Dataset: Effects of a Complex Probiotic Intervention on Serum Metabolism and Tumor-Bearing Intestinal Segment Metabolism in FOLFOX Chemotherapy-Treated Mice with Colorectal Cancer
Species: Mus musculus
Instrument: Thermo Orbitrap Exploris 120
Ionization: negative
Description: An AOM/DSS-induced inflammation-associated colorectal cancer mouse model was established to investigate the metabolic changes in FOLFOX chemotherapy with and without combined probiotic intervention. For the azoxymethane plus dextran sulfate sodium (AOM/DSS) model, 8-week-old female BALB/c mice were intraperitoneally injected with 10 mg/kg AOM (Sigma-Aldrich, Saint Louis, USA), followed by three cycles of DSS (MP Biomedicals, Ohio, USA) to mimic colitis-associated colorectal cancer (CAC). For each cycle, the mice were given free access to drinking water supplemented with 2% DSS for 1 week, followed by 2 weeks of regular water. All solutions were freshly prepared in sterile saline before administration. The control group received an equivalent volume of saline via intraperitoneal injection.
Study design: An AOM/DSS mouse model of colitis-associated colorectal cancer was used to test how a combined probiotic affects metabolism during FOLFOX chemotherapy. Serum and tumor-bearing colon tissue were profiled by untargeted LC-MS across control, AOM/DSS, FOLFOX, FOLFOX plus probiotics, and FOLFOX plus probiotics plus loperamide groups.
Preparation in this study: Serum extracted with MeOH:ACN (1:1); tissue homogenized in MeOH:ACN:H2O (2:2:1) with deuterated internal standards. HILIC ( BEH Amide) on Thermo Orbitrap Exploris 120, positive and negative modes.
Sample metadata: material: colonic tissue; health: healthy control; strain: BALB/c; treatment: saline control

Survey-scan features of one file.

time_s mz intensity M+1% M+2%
168 937.100 1.1e6 158 -
168 1062.114 1.1e6 167 -
168 1124.621 9.3e5 212 -
168 1186.628 9.1e5 80 -
168 999.607 9.1e5 82 40
168 79.957 8.6e5 - -
168 125.006 6.4e5 - -
168 374.035 6.0e5 - -
168 813.084 6.0e5 77 -
168 947.589 5.8e5 57 -
168 885.082 4.5e5 58 -
168 1072.604 4.4e5 69 -
168 1010.096 4.3e5 67 -
168 1135.110 4.2e5 70 -
168 244.129 3.2e5 - -
168 955.576 3.2e5 63 -
168 1197.617 3.1e5 107 80
168 1080.590 3.0e5 92 52
168 83.231 3.0e5 - -
168 97.122 3.0e5 - -
168 1143.097 2.9e5 100 48
168 125.004 2.8e5 - -
168 1128.115 2.6e5 - -
168 822.575 2.1e5 83 -
168 628.056 1.9e5 - -
168 1198.118 1.9e5 175 -
168 413.289 1.9e5 - -
168 1081.091 1.8e5 150 -
168 503.041 1.7e5 - -
168 1018.583 1.5e5 - -
168 111.013 1.5e5 - -
168 843.084 1.4e5 61 -
168 367.091 1.4e5 - -
168 957.572 1.2e5 - -
168 905.594 1.2e5 - -
169 105.019 7.2e5 - -
169 227.128 5.5e5 - -
169 1146.099 3.9e5 - -
169 894.067 2.7e5 - -
169 893.069 2.6e5 - -
